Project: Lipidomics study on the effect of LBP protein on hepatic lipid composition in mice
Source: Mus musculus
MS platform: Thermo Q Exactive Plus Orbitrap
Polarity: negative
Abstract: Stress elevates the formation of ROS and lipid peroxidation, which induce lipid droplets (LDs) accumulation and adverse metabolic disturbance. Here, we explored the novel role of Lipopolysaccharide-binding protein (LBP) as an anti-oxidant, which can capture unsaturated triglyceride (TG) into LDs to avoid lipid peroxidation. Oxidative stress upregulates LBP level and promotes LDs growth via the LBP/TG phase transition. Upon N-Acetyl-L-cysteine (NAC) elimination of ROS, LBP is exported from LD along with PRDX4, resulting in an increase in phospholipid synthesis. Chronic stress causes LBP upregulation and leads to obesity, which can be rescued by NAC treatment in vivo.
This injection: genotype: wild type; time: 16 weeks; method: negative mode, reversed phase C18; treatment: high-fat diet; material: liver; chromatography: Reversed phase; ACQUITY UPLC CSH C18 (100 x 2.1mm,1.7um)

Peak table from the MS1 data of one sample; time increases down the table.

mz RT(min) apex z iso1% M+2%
306.907 21.17 5.0e4 - - -
573.786 21.17 4.9e4 - - -
247.981 21.17 4.8e4 - - -
248.885 21.17 4.7e4 - - -
565.849 21.17 4.6e4 - - -
342.876 21.17 4.5e4 - - -
530.784 21.17 4.3e4 - - -
420.839 21.17 4.2e4 - - -
505.799 21.17 4.2e4 - - -
339.836 21.17 4.0e4 - - -
214.953 21.19 5.0e4 - - -
213.148 21.19 4.5e4 - - -
373.860 21.19 4.4e4 - - -
257.210 21.19 3.9e4 - - -
318.889 21.23 4.7e4 - - -
232.921 21.26 4.8e4 - - -
215.028 21.26 4.8e4 - - -
215.064 21.28 4.4e4 - - -
486.349 21.28 4.3e4 - - -
264.871 21.30 4.7e4 - - -
832.764 21.30 4.2e4 - - -
214.992 21.33 4.1e4 - - -
317.915 21.35 4.0e4 - - -
272.957 21.39 5.2e4 - - -
215.024 21.44 4.7e4 - - -
666.777 21.46 5.3e4 - - -
293.210 21.46 4.1e4 - - -
592.773 21.49 4.0e4 - - -
534.884 21.51 4.4e4 - - -
790.778 21.53 4.6e4 - - -
215.066 21.56 4.9e4 - - -
241.179 21.56 4.9e4 - - -
716.774 21.56 4.3e4 - - -
283.153 21.62 4.0e4 - - -
236.013 21.67 3.9e4 - - -
530.802 21.72 5.2e4 - - -
728.747 21.83 4.2e4 - - -
690.840 21.90 3.8e4 - - -
577.864 21.95 4.4e4 - - -
632.813 22.01 4.3e4 - - -
438.871 22.01 4.2e4 - - -
650.803 22.06 7.9e4 - - -
333.893 22.06 4.1e4 - - -
576.800 22.13 4.9e4 - - -
258.950 22.17 3.8e4 - - -
214.992 22.22 4.0e4 - - -
215.067 22.31 4.2e4 - - -
376.890 22.31 4.0e4 - - -
259.932 22.33 4.1e4 - - -
493.816 22.35 4.3e4 - - -
557.813 22.40 4.1e4 - - -
758.762 22.42 3.9e4 - - -
540.818 22.51 9.9e4 - - -
252.776 22.51 5.8e4 - - -
362.734 22.51 5.2e4 - - -
214.950 22.51 4.3e4 - - -
368.906 22.51 3.9e4 - - -
674.800 22.56 4.9e4 - - -
716.773 22.58 4.5e4 - - -
229.996 22.60 4.1e4 - - -
375.875 22.60 3.9e4 - - -
425.910 22.65 4.1e4 - - -
463.850 22.67 4.0e4 - - -
802.557 22.72 9.7e4 - - -
215.024 22.72 4.3e4 - - -
557.813 22.74 4.3e4 - - -
505.799 22.74 4.1e4 - - -
336.856 22.76 1.7e5 - - -
472.830 22.76 1.1e5 - - -
466.813 22.76 5.9e4 - - -
534.801 22.76 5.5e4 - - -
321.887 22.76 4.9e4 - - -
602.789 22.76 4.4e4 - - -
262.805 22.76 4.4e4 - - -
404.843 22.76 4.1e4 - - -
318.889 22.76 3.9e4 - - -
316.034 22.76 3.8e4 - - -
214.992 22.79 4.0e4 - - -
438.871 22.81 3.9e4 - - -
592.773 22.90 4.0e4 - - -
514.811 22.92 4.1e4 - - -
387.874 23.01 3.9e4 - - -
848.745 23.03 5.2e4 - - -
648.786 23.06 3.8e4 - - -
214.951 23.17 4.8e4 - - -
854.760 23.24 4.3e4 - - -
540.817 23.24 4.2e4 - - -
284.193 23.24 3.9e4 - - -
493.815 23.24 3.9e4 - - -
455.861 23.30 4.3e4 - - -
205.024 23.35 4.3e4 - - -
209.080 23.35 3.8e4 - - -
598.790 23.37 5.9e4 - - -
790.778 23.39 4.4e4 - - -
215.067 23.44 4.6e4 - - -
768.787 23.44 4.1e4 - - -
225.958 23.44 3.8e4 - - -
460.854 23.53 4.3e4 - - -
330.875 23.62 4.4e4 - - -
500.844 23.62 4.3e4 - - -
214.992 23.69 5.1e4 - - -
842.792 23.71 4.9e4 - - -
506.858 23.73 4.0e4 - - -
486.349 23.75 3.8e4 - - -
271.006 23.91 3.9e4 - - -
536.881 23.91 3.9e4 - - -
